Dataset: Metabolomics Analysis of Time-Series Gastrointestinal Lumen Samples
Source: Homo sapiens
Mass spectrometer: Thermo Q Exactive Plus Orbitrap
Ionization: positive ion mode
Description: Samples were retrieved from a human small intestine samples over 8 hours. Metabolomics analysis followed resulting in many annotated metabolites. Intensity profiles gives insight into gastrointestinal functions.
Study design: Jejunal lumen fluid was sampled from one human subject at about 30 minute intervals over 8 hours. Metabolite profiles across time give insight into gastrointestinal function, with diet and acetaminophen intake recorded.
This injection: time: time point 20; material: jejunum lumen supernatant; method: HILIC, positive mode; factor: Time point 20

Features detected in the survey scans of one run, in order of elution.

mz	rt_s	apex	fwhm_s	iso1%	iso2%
426.322	137	3.4e5	5	-	-
454.354	137	2.9e5	5	30	-
77.039	137	1.8e6	3	-	-
60.045	137	7.6e5	2	-	-
101.079	138	5.9e5	9	-	-
214.029	138	3.7e5	3	-	-
119.069	138	3.2e5	126	-	-
134.081	138	2.6e5	3	-	-
144.983	139	1.2e6	2	-	-
88.112	139	8.7e5	3	-	-
214.033	139	6.7e5	15	-	-
74.097	140	2.1e6	5	-	-
86.060	140	6.4e5	4	-	-
214.150	140	5.2e5	3	-	-
235.181	140	2.6e5	3	-	-
95.049	140	4.1e5	15	-	-
146.082	140	3.7e5	4	-	-
60.045	141	7.8e5	4	-	-
214.144	141	4.0e5	5	-	-
214.102	141	9.9e5	86	-	-
102.128	141	1.3e6	9	-	-
583.256	142	1.0e6	7	29	8
432.389	142	2.7e5	81	12	-
214.037	142	2.5e5	2	-	-
158.191	142	5.2e5	3	13	-
214.030	142	4.0e5	3	-	-
362.306	142	2.1e5	2	40	-
100.078	142	1.9e5	6	-	-
144.175	142	2.1e5	3	-	-
88.112	144	8.8e5	4	-	-
61.040	144	4.6e5	2	-	-
160.097	145	2.9e5	5	-	-
142.004	145	1.9e5	3	-	-
77.039	145	1.7e6	6	8	-
101.079	145	4.8e5	2	-	-
180.102	145	2.2e5	3	-	-
74.097	145	2.0e6	4	-	-
77.039	146	1.4e6	2	-	-
214.036	147	4.8e5	2	-	-
92.037	148	3.4e5	2	-	-
77.039	148	1.6e6	3	8	-
61.040	148	5.4e5	4	-	-
214.102	148	1.0e6	11	-	-
101.079	148	5.9e5	6	-	-
214.150	148	5.3e5	3	-	-
181.073	149	4.1e5	10	-	-
60.045	149	8.2e5	4	-	-
214.144	150	3.2e5	1	-	-
198.177	150	2.4e5	2	-	-
142.004	150	1.9e5	11	-	-
111.092	150	2.6e5	62	-	-
214.031	151	4.5e5	1	-	-
334.275	151	2.4e5	3	32	-
60.045	151	8.2e5	1	-	-
77.039	152	1.6e6	3	8	-
188.108	152	1.6e5	2	-	-
74.097	152	2.0e6	5	-	-
77.039	153	1.5e6	1	-	-
74.097	154	2.1e6	3	-	-
214.029	154	2.7e5	2	-	-
214.032	154	5.8e5	4	14	-
77.039	155	1.5e6	1	-	-
60.045	155	7.8e5	1	-	-
123.100	155	8.0e5	2	-	-
198.177	155	2.1e5	3	-	-
183.113	155	2.0e5	7	-	-
72.081	156	2.0e5	49	-	-
61.040	156	5.5e5	3	-	-
101.079	156	6.3e5	4	-	-
80.050	156	2.4e5	26	-	-
74.097	157	2.0e6	1	-	-
88.112	157	9.0e5	3	-	-
119.069	157	2.4e5	4	-	-
130.159	157	3.5e5	2	-	-
298.098	158	6.8e5	5	13	-
144.983	158	1.4e6	42	-	-
60.045	158	8.5e5	2	3	-
96.045	158	8.4e5	1	-	-
74.097	159	2.0e6	3	-	-
214.149	159	5.6e5	5	-	-
88.112	159	8.3e5	3	9	-
102.128	160	1.4e6	14	-	-
214.031	161	5.6e5	2	-	-
214.145	161	5.0e5	3	-	-
142.159	161	2.5e5	227	-	-
74.097	161	2.0e6	2	-	-
214.148	162	6.0e5	2	11	-
214.037	162	2.7e5	3	-	-
135.102	163	1.1e6	47	-	-
60.045	163	8.4e5	5	-	-
74.097	164	2.1e6	4	-	-
88.112	164	8.7e5	3	-	-
142.004	164	1.8e5	5	-	-
77.039	164	1.6e6	4	7	-
61.040	164	5.0e5	2	-	-
214.034	165	6.3e5	11	-	-
214.031	165	5.7e5	5	-	-
174.092	165	3.4e5	3	-	-
122.099	165	1.6e5	3	-	-
570.311	166	5.1e5	7	32	-
127.051	166	4.6e5	2	7	-
74.097	166	1.9e6	5	-	-
102.128	166	1.3e6	8	-	-
96.045	167	7.5e5	3	-	-
214.146	167	5.5e5	4	-	-
74.097	167	1.8e6	1	-	-
60.045	168	8.6e5	4	-	-
199.108	168	1.7e5	5	-	-
214.144	168	2.7e5	2	-	-
123.100	168	6.8e5	3	5	-
130.159	168	4.3e5	6	-	-
265.080	169	4.4e5	8	14	-
340.260	169	5.8e5	9	22	-
72.081	169	2.0e5	5	-	-
176.107	170	3.4e5	3	7	-
214.149	170	5.8e5	6	11	-
127.051	170	5.3e5	7	-	-
101.079	172	5.6e5	3	-	-
88.112	172	8.6e5	5	-	-
562.379	172	1.8e5	5	45	-
74.097	173	2.0e6	3	-	-
77.039	173	1.6e6	2	-	-
214.146	173	5.2e5	1	12	-
214.029	173	3.9e5	2	-	-
60.045	173	8.5e5	3	-	-
238.146	173	2.5e5	3	-	-
338.179	173	2.1e5	3	-	-
77.039	174	1.5e6	7	8	-
215.070	174	6.1e5	4	-	-
210.115	174	5.3e5	3	-	-
193.088	174	2.0e5	4	-	-
338.343	175	1.8e6	31	-	-
214.149	175	5.5e5	3	-	-
74.097	175	1.9e6	2	-	-
62.043	175	1.9e6	5	-	-
214.074	175	4.5e5	114	-	-
398.375	175	3.7e5	6	31	-
534.347	176	1.4e6	8	33	-
86.060	176	3.9e5	6	-	-
150.059	176	4.1e5	5	-	-
214.109	176	3.3e5	6	-	-
142.004	176	1.8e5	24	-	-
74.097	177	1.9e6	5	6	-
62.037	177	1.3e6	5	-	-
447.348	177	2.3e5	6	-	-
102.066	177	1.7e5	4	-	-
214.147	178	5.7e5	7	-	-
274.275	178	5.5e5	4	19	-
481.299	178	2.4e5	7	-	-
214.071	180	2.9e5	10	-	-
214.144	180	3.2e5	3	-	-
88.112	181	9.1e5	8	-	-
92.037	181	2.5e5	5	-	-
562.379	181	1.9e5	8	41	-
60.045	182	8.3e5	9	-	-
214.035	182	4.6e5	3	-	-
571.314	183	4.0e5	7	21	-
198.177	183	2.3e5	4	-	-
74.097	184	1.9e6	2	-	-
77.039	184	1.5e6	4	-	-
102.128	184	1.5e6	9	-	-
72.081	184	2.2e5	17	-	-
570.311	184	1.1e6	7	-	-
214.033	184	6.0e5	11	-	-
207.179	184	3.0e5	3	-	-
88.112	184	8.7e5	2	-	-
242.013	185	1.7e5	11	-	-
89.079	185	1.8e5	22	-	-
432.389	186	2.1e5	11	-	-
77.039	186	1.6e6	4	7	-
88.112	186	8.7e5	1	-	-
214.149	187	5.9e5	1	10	-
214.030	187	3.9e5	2	-	-
61.040	187	2.2e6	2	-	-
88.112	187	8.5e5	2	-	-
279.171	187	2.0e5	4	17	-
60.045	188	7.7e5	6	-	-
101.079	188	6.1e5	8	-	-
214.145	188	4.9e5	4	-	-
74.097	188	1.9e6	3	-	-
61.040	189	1.7e6	1	-	-
214.036	189	4.6e5	1	-	-
123.100	189	9.1e5	6	-	-
431.385	189	8.4e5	12	-	-
88.112	189	8.2e5	1	-	-
101.079	190	5.8e5	1	-	-
124.087	190	4.4e5	65	-	-
61.040	190	1.6e6	3	-	-
114.092	191	3.7e5	4	7	-
74.097	192	1.9e6	6	-	-
88.112	192	8.6e5	3	-	-
60.045	192	8.1e5	3	-	-
214.152	192	2.3e5	3	-	-
77.039	193	1.6e6	4	-	-
164.107	193	2.4e5	8	-	-
80.050	193	2.7e5	31	-	-
196.161	193	2.4e5	2	-	-
142.004	193	1.9e5	18	-	-
198.181	193	1.7e5	2	-	-
77.039	194	1.8e6	3	-	-
